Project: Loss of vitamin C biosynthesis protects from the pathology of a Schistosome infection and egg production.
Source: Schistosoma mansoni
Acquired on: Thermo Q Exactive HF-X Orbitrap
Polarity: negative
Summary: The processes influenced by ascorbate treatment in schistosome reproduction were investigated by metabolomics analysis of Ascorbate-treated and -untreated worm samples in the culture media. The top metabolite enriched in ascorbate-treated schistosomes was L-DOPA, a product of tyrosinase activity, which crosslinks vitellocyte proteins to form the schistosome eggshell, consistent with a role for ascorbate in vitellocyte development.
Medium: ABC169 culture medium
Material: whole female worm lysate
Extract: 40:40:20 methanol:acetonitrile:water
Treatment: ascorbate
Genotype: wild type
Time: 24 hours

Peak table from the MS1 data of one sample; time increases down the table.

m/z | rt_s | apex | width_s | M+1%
198.954 | 438 | 9.1e4 | 10 | -
142.998 | 439 | 1.5e6 | 31 | -
143.035 | 439 | 7.5e5 | 30 | -
323.079 | 439 | 6.6e5 | 11 | -
215.028 | 439 | 4.8e5 | 12 | -
170.997 | 439 | 3.9e5 | 12 | -
184.062 | 439 | 2.3e5 | 25 | -
361.007 | 439 | 2.3e5 | 8 | -
253.915 | 439 | 2.1e5 | 17 | -
173.957 | 439 | 1.9e5 | 27 | -
251.918 | 439 | 1.8e5 | 16 | -
101.062 | 439 | 1.5e5 | 6 | -
165.067 | 439 | 1.4e5 | 34 | -
245.114 | 440 | 2.3e6 | 12 | 13
171.006 | 440 | 1.2e6 | 11 | -
88.045 | 440 | 8.4e5 | 12 | -
88.035 | 440 | 8.3e5 | 12 | -
184.028 | 440 | 7.1e5 | 18 | -
111.020 | 440 | 4.5e5 | 15 | -
287.052 | 440 | 4.0e5 | 9 | -
85.029 | 440 | 3.8e5 | 27 | -
140.072 | 440 | 3.2e5 | 24 | -
239.051 | 440 | 2.6e5 | 29 | -
299.064 | 440 | 2.4e5 | 9 | -
253.010 | 440 | 2.1e5 | 10 | -
230.052 | 440 | 1.8e5 | 17 | -
398.120 | 440 | 1.7e5 | 23 | -
138.988 | 440 | 1.7e5 | 10 | -
233.082 | 440 | 1.6e5 | 9 | -
233.013 | 440 | 1.6e5 | 17 | -
215.013 | 440 | 1.2e5 | 6 | -
113.024 | 441 | 2.5e6 | 12 | -
101.024 | 441 | 1.7e6 | 15 | -
191.067 | 441 | 1.4e6 | 7 | -
298.114 | 441 | 1.3e6 | 10 | -
375.154 | 441 | 1.2e6 | 8 | -
173.082 | 441 | 8.2e5 | 12 | -
78.959 | 441 | 8.0e5 | 15 | -
318.096 | 441 | 4.6e5 | 15 | -
176.010 | 441 | 3.6e5 | 10 | -
72.993 | 441 | 2.6e5 | 20 | -
327.181 | 441 | 1.8e5 | 12 | -
130.053 | 441 | 1.4e5 | 9 | -
168.043 | 442 | 6.9e5 | 9 | -
215.027 | 442 | 6.2e5 | 11 | -
256.096 | 442 | 5.4e5 | 11 | -
283.030 | 442 | 4.8e5 | 28 | -
197.022 | 442 | 4.6e5 | 14 | -
89.039 | 442 | 3.7e5 | 8 | -
200.054 | 442 | 3.5e5 | 9 | -
306.100 | 442 | 3.4e5 | 10 | -
127.015 | 442 | 2.0e5 | 14 | -
136.892 | 442 | 1.7e5 | 14 | -
136.048 | 442 | 1.6e5 | 24 | -
374.075 | 442 | 1.6e5 | 18 | -
366.109 | 444 | 1.8e6 | 11 | -
167.021 | 444 | 1.3e6 | 9 | -
161.046 | 444 | 9.6e5 | 28 | -
161.057 | 444 | 7.1e5 | 8 | -
152.996 | 444 | 5.2e5 | 8 | -
170.057 | 444 | 4.8e5 | 7 | -
72.009 | 444 | 4.5e5 | 10 | -
73.029 | 444 | 4.1e5 | 14 | -
192.067 | 444 | 3.9e5 | 45 | -
131.035 | 444 | 3.6e5 | 18 | -
806.278 | 444 | 3.3e5 | 6 | -
549.175 | 444 | 3.2e5 | 8 | -
95.014 | 444 | 2.4e5 | 12 | -
235.021 | 444 | 1.5e5 | 15 | -
112.016 | 444 | 1.4e5 | 9 | -
239.077 | 445 | 2.4e6 | 30 | 12
170.043 | 445 | 1.4e6 | 16 | -
245.043 | 445 | 1.4e6 | 8 | -
152.047 | 445 | 6.1e5 | 20 | -
236.078 | 445 | 5.0e5 | 10 | -
186.017 | 445 | 4.5e5 | 17 | -
300.491 | 445 | 2.4e5 | 29 | -
221.067 | 445 | 2.2e5 | 24 | -
145.999 | 445 | 2.2e5 | 15 | -
350.031 | 445 | 2.1e5 | 14 | -
217.089 | 445 | 2.0e5 | 33 | -
77.872 | 445 | 1.6e5 | 20 | -
101.063 | 445 | 1.6e5 | 23 | -
77.883 | 445 | 1.4e5 | 28 | -
139.043 | 446 | 2.0e6 | 8 | -
228.064 | 446 | 8.6e5 | 10 | -
197.040 | 446 | 8.5e5 | 32 | -
165.040 | 446 | 8.3e5 | 16 | -
319.007 | 446 | 4.5e5 | 10 | -
327.093 | 446 | 3.6e5 | 9 | -
122.025 | 446 | 2.3e5 | 24 | -
185.118 | 446 | 2.3e5 | 99 | -
199.134 | 446 | 2.2e5 | 23 | -
77.826 | 446 | 2.0e5 | 31 | -
74.024 | 446 | 1.9e5 | 19 | -
207.051 | 446 | 1.6e5 | 10 | -
179.059 | 446 | 1.4e5 | 11 | -
80.338 | 446 | 9.4e4 | 9 | -
214.974 | 447 | 5.8e5 | 25 | -
199.070 | 447 | 4.1e5 | 11 | -
88.258 | 447 | 2.2e5 | 7 | -
110.025 | 447 | 1.9e5 | 14 | -
121.026 | 447 | 1.8e5 | 25 | -
77.815 | 447 | 1.6e5 | 16 | -
382.136 | 448 | 4.1e5 | 8 | -
174.829 | 448 | 3.5e5 | 15 | -
285.271 | 448 | 1.9e5 | 18 | -
145.050 | 448 | 1.5e5 | 15 | -
320.092 | 449 | 5.5e5 | 10 | -
116.035 | 449 | 4.5e5 | 32 | -
218.078 | 449 | 3.1e5 | 14 | -
219.034 | 449 | 2.9e5 | 25 | -
165.015 | 450 | 6.4e5 | 7 | -
435.173 | 450 | 4.5e5 | 9 | -
321.050 | 450 | 1.4e5 | 6 | -
231.099 | 451 | 1.1e6 | 15 | -
165.023 | 451 | 7.8e5 | 8 | -
325.125 | 451 | 4.3e5 | 9 | -
136.863 | 451 | 3.2e5 | 35 | -
165.031 | 451 | 2.5e5 | 27 | -
86.025 | 451 | 2.4e5 | 31 | -
302.136 | 451 | 1.5e5 | 7 | -
165.058 | 453 | 1.6e6 | 14 | -
165.015 | 453 | 6.7e5 | 7 | -
363.067 | 453 | 3.0e5 | 15 | -
225.423 | 453 | 2.9e5 | 25 | -
77.040 | 453 | 2.5e5 | 12 | -
753.234 | 453 | 2.4e5 | 9 | -
120.035 | 453 | 1.4e5 | 15 | -
113.061 | 453 | 1.1e5 | 14 | -
159.030 | 453 | 9.6e4 | 7 | -
145.064 | 454 | 7.5e5 | 7 | -
197.808 | 454 | 5.4e5 | 11 | -
399.145 | 454 | 5.1e5 | 10 | -
195.811 | 454 | 3.3e5 | 10 | -
147.066 | 454 | 2.8e5 | 6 | -
313.113 | 454 | 2.8e5 | 10 | -
248.973 | 454 | 1.7e5 | 26 | -
232.925 | 454 | 1.4e5 | 10 | -
132.946 | 454 | 1.3e5 | 14 | -
257.925 | 454 | 1.3e5 | 11 | -
208.935 | 455 | 9.9e5 | 14 | -
258.921 | 455 | 3.5e5 | 11 | -
188.068 | 455 | 3.5e5 | 8 | -
330.919 | 455 | 3.3e5 | 9 | -
199.805 | 455 | 2.3e5 | 8 | -
287.054 | 455 | 2.3e5 | 9 | -
165.004 | 455 | 2.0e5 | 8 | -
198.954 | 455 | 1.7e5 | 10 | -
357.047 | 455 | 1.6e5 | 12 | -
354.131 | 455 | 1.6e5 | 37 | -
114.034 | 455 | 1.5e5 | 8 | -
94.982 | 455 | 1.2e5 | 7 | -
164.979 | 456 | 1.5e6 | 19 | -
130.957 | 456 | 1.4e6 | 8 | -
203.021 | 456 | 1.2e6 | 11 | -
94.925 | 456 | 9.2e5 | 15 | -
150.031 | 456 | 7.5e5 | 7 | -
110.899 | 456 | 4.3e5 | 11 | -
205.018 | 456 | 4.2e5 | 12 | -
134.895 | 456 | 4.2e5 | 25 | -
720.061 | 456 | 3.9e5 | 12 | -
245.089 | 456 | 2.6e5 | 8 | -
136.892 | 456 | 2.2e5 | 11 | -
736.035 | 456 | 1.9e5 | 8 | -
152.035 | 456 | 8.6e4 | 7 | -
98.967 | 457 | 1.3e6 | 12 | -
92.928 | 457 | 1.2e6 | 17 | -
88.056 | 457 | 8.4e5 | 22 | -
698.079 | 457 | 8.2e5 | 8 | 31
108.902 | 457 | 6.5e5 | 14 | -
132.954 | 457 | 4.9e5 | 9 | -
183.036 | 457 | 4.8e5 | 8 | -
162.839 | 457 | 3.0e5 | 8 | -
101.072 | 457 | 2.9e5 | 9 | -
166.039 | 457 | 2.7e5 | 8 | -
160.842 | 457 | 2.6e5 | 9 | -
143.108 | 457 | 2.3e5 | 18 | -
176.056 | 457 | 1.7e5 | 17 | -
118.969 | 457 | 1.3e5 | 15 | -
142.999 | 458 | 1.7e6 | 10 | -
181.039 | 458 | 1.4e6 | 8 | -
130.062 | 458 | 1.2e6 | 14 | -
377.086 | 458 | 9.5e5 | 7 | -
288.120 | 458 | 9.4e5 | 10 | -
576.031 | 458 | 8.5e5 | 8 | 18
246.057 | 458 | 3.6e5 | 11 | -
379.083 | 458 | 3.1e5 | 9 | -
291.131 | 458 | 2.3e5 | 6 | -
185.082 | 458 | 2.2e5 | 40 | -
196.065 | 458 | 1.9e5 | 19 | -
162.982 | 458 | 1.9e5 | 25 | -
136.863 | 459 | 6.7e5 | 11 | -
93.035 | 459 | 6.0e5 | 20 | -
146.059 | 459 | 5.4e5 | 9 | -
121.032 | 459 | 4.8e5 | 16 | -
218.995 | 459 | 3.4e5 | 11 | -
165.026 | 459 | 3.2e5 | 14 | -
121.055 | 459 | 3.1e5 | 16 | -
121.026 | 459 | 2.9e5 | 9 | -
249.012 | 459 | 2.6e5 | 9 | -
308.099 | 459 | 2.3e5 | 6 | -
94.991 | 459 | 2.3e5 | 10 | -
246.118 | 459 | 2.3e5 | 8 | -
220.992 | 459 | 1.9e5 | 8 | -
333.075 | 459 | 1.8e5 | 6 | -
248.054 | 459 | 1.6e5 | 8 | -
318.077 | 459 | 1.6e5 | 7 | -
171.139 | 459 | 1.6e5 | 17 | -
164.035 | 459 | 1.6e5 | 10 | -
109.041 | 459 | 1.4e5 | 16 | -
219.019 | 459 | 1.3e5 | 26 | -
721.064 | 459 | 9.9e4 | 6 | -
134.865 | 461 | 1.6e6 | 14 | -
121.005 | 461 | 6.0e5 | 7 | -
223.988 | 461 | 5.8e5 | 9 | -
105.019 | 461 | 5.3e5 | 14 | -
79.957 | 461 | 3.9e5 | 5 | -
112.986 | 461 | 3.6e5 | 14 | -
77.040 | 461 | 3.4e5 | 9 | -
376.067 | 461 | 2.1e5 | 14 | -
239.962 | 461 | 2.0e5 | 8 | -
89.009 | 461 | 1.9e5 | 45 | -
119.011 | 461 | 1.7e5 | 49 | -
77.815 | 461 | 1.1e5 | 40 | -
134.866 | 462 | 8.1e5 | 12 | -
202.006 | 462 | 4.1e5 | 7 | -
211.001 | 462 | 2.9e5 | 43 | -
227.065 | 462 | 2.8e5 | 7 | -
225.985 | 462 | 2.2e5 | 8 | -
341.109 | 463 | 4.8e5 | 10 | -
371.039 | 463 | 4.5e5 | 8 | -
225.420 | 463 | 4.4e5 | 35 | -
175.020 | 463 | 3.9e5 | 7 | -
145.066 | 463 | 3.8e5 | 7 | -
217.022 | 463 | 3.6e5 | 14 | -
122.024 | 463 | 2.5e5 | 6 | -
125.036 | 463 | 2.4e5 | 15 | -
100.351 | 463 | 9.2e4 | 11 | -
369.042 | 464 | 1.4e6 | 7 | -
173.082 | 464 | 7.4e5 | 9 | -
149.003 | 464 | 5.7e5 | 9 | -
167.044 | 464 | 2.9e5 | 8 | -
184.984 | 464 | 2.5e5 | 14 | -
129.092 | 464 | 1.9e5 | 35 | -
96.976 | 464 | 1.8e5 | 9 | -
334.080 | 464 | 1.8e5 | 7 | -
181.059 | 464 | 1.8e5 | 11 | -
95.980 | 464 | 1.5e5 | 76 | -
136.048 | 464 | 1.0e5 | 16 | -
333.066 | 465 | 2.3e6 | 9 | 8
341.052 | 465 | 2.0e6 | 10 | 16
355.048 | 465 | 6.2e5 | 7 | -
500.102 | 465 | 4.0e5 | 7 | -
136.991 | 465 | 2.7e5 | 32 | -
346.069 | 465 | 2.0e5 | 19 | -
114.034 | 465 | 1.7e5 | 52 | -
255.157 | 465 | 1.5e5 | 55 | -
89.010 | 465 | 1.3e5 | 11 | -
177.031 | 465 | 1.1e5 | 11 | -
103.040 | 465 | 9.2e4 | 14 | -
172.958 | 466 | 1.6e6 | 19 | -
125.900 | 466 | 1.0e6 | 30 | -
79.957 | 466 | 9.1e5 | 9 | -
167.026 | 466 | 7.0e5 | 14 | -
285.019 | 466 | 6.4e5 | 22 | -
278.999 | 466 | 4.7e5 | 35 | -
321.130 | 466 | 4.4e5 | 17 | -
77.040 | 466 | 3.8e5 | 5 | -
127.897 | 466 | 3.3e5 | 28 | -
248.032 | 466 | 3.1e5 | 8 | -
381.085 | 466 | 2.4e5 | 9 | -
106.981 | 466 | 2.3e5 | 9 | -
87.010 | 466 | 2.1e5 | 22 | -
131.048 | 466 | 2.0e5 | 11 | -
255.045 | 466 | 1.8e5 | 9 | -
116.934 | 466 | 1.6e5 | 26 | -
300.493 | 466 | 1.6e5 | 23 | -
342.061 | 466 | 1.5e5 | 5 | -
137.036 | 466 | 1.4e5 | 22 | -
156.067 | 466 | 1.4e5 | 41 | -
539.821 | 466 | 1.0e5 | 7 | -
829.139 | 467 | 8.3e5 | 9 | 31
156.001 | 467 | 5.7e5 | 34 | -
196.062 | 467 | 5.3e5 | 17 | -
707.091 | 467 | 2.6e5 | 9 | -
562.036 | 467 | 2.6e5 | 11 | -
680.129 | 467 | 2.5e5 | 6 | -
150.034 | 467 | 2.3e5 | 14 | -
173.957 | 467 | 1.8e5 | 9 | -
578.010 | 467 | 1.8e5 | 16 | -
348.081 | 467 | 1.6e5 | 8 | -
126.003 | 467 | 1.3e5 | 11 | -
255.309 | 467 | 1.2e5 | 30 | -
170.985 | 467 | 1.2e5 | 6 | -
572.080 | 468 | 1.9e6 | 10 | 15
513.092 | 468 | 1.0e6 | 8 | 13
113.036 | 468 | 5.1e5 | 14 | -
114.020 | 468 | 5.1e5 | 18 | -
188.011 | 468 | 3.7e5 | 8 | -
76.970 | 468 | 3.0e5 | 18 | -
165.040 | 468 | 3.0e5 | 10 | -
284.022 | 468 | 1.7e5 | 32 | -
844.155 | 468 | 1.6e5 | 7 | -
335.062 | 468 | 1.5e5 | 12 | -
121.040 | 468 | 1.1e5 | 12 | -
155.038 | 468 | 1.1e5 | 34 | -
144.067 | 468 | 9.8e4 | 16 | -
181.040 | 470 | 1.0e6 | 22 | -
181.041 | 470 | 8.8e5 | 11 | -
88.004 | 470 | 3.7e5 | 56 | -
408.012 | 470 | 2.0e5 | 12 | -
89.040 | 470 | 1.6e5 | 20 | -
243.083 | 470 | 1.6e5 | 7 | -
1009.164 | 470 | 1.5e5 | 8 | -
253.217 | 470 | 1.5e5 | 9 | -
73.568 | 470 | 1.3e5 | 12 | -
243.028 | 470 | 1.3e5 | 7 | -
256.094 | 470 | 1.2e5 | 5 | -
168.043 | 471 | 1.4e6 | 19 | -
348.060 | 471 | 4.5e5 | 7 | -
114.936 | 471 | 3.1e5 | 28 | -
140.072 | 471 | 3.0e5 | 7 | -
114.079 | 471 | 1.6e5 | 49 | -
169.098 | 471 | 1.6e5 | 37 | -
181.039 | 472 | 7.6e5 | 8 | -
287.054 | 472 | 3.9e5 | 8 | -
693.119 | 472 | 2.8e5 | 7 | -
345.937 | 472 | 2.5e5 | 10 | -
404.113 | 472 | 2.0e5 | 8 | -
368.038 | 472 | 1.8e5 | 9 | -
473.113 | 472 | 1.8e5 | 9 | -
137.940 | 472 | 1.3e5 | 24 | -
96.977 | 472 | 1.3e5 | 12 | -
74.026 | 472 | 1.2e5 | 7 | -
112.052 | 472 | 9.2e4 | 16 | -
231.099 | 473 | 7.7e5 | 12 | -
98.025 | 473 | 3.2e5 | 25 | -
421.158 | 473 | 3.1e5 | 11 | -
159.066 | 473 | 2.7e5 | 19 | -
239.051 | 473 | 2.2e5 | 32 | -
77.849 | 473 | 8.8e4 | 12 | -
105.038 | 474 | 2.3e5 | 10 | -
225.099 | 474 | 2.2e5 | 9 | -
170.997 | 474 | 1.7e5 | 15 | -
199.134 | 474 | 1.6e5 | 28 | -
323.038 | 474 | 1.1e5 | 8 | -
185.155 | 474 | 9.6e4 | 6 | -
119.019 | 474 | 9.3e4 | 11 | -
101.061 | 475 | 1.5e6 | 6 | -
307.075 | 475 | 2.7e5 | 6 | -
315.081 | 475 | 2.2e5 | 9 | -
362.996 | 475 | 2.0e5 | 24 | -
561.112 | 475 | 1.9e5 | 11 | -
241.012 | 475 | 1.7e5 | 20 | -
515.090 | 475 | 1.6e5 | 9 | -
299.025 | 475 | 1.3e5 | 9 | -
147.043 | 475 | 9.4e4 | 7 | -
429.115 | 476 | 2.2e5 | 8 | -
228.049 | 476 | 1.7e5 | 6 | -
318.076 | 476 | 1.6e5 | 9 | -
152.996 | 476 | 1.5e5 | 8 | -
379.069 | 476 | 1.5e5 | 11 | -
228.099 | 476 | 1.4e5 | 10 | -
179.034 | 476 | 1.4e5 | 22 | -
76.520 | 476 | 1.1e5 | 10 | -
101.061 | 478 | 1.9e6 | 16 | -
396.101 | 478 | 6.5e5 | 9 | -
126.017 | 478 | 3.9e5 | 181 | -
390.081 | 478 | 3.8e5 | 10 | -
385.089 | 478 | 3.3e5 | 18 | -
72.009 | 478 | 2.9e5 | 12 | -
383.084 | 478 | 2.7e5 | 7 | -
521.132 | 478 | 2.7e5 | 7 | -
391.147 | 478 | 2.2e5 | 9 | -
305.979 | 478 | 2.0e5 | 11 | -
234.992 | 478 | 1.4e5 | 12 | -
377.103 | 478 | 1.4e5 | 7 | -
140.035 | 478 | 1.4e5 | 22 | -
328.098 | 478 | 1.1e5 | 6 | -
181.049 | 479 | 6.8e5 | 17 | -
125.899 | 479 | 6.1e5 | 31 | -
259.022 | 479 | 4.2e5 | 24 | -
236.031 | 479 | 2.2e5 | 10 | -
296.052 | 479 | 1.8e5 | 7 | -
233.030 | 479 | 1.6e5 | 18 | -
448.168 | 479 | 1.5e5 | 12 | -
137.044 | 479 | 1.5e5 | 41 | -
451.086 | 479 | 1.4e5 | 6 | -
186.038 | 479 | 1.3e5 | 5 | -
109.041 | 479 | 1.3e5 | 46 | -
294.074 | 479 | 1.3e5 | 6 | -
260.036 | 479 | 1.1e5 | 14 | -
369.987 | 479 | 9.2e4 | 6 | -
175.028 | 480 | 5.0e5 | 17 | -
305.045 | 480 | 2.2e5 | 24 | -
122.025 | 480 | 2.1e5 | 50 | -
583.093 | 480 | 2.0e5 | 10 | -
228.052 | 480 | 1.8e5 | 5 | -
175.032 | 480 | 1.8e5 | 18 | -
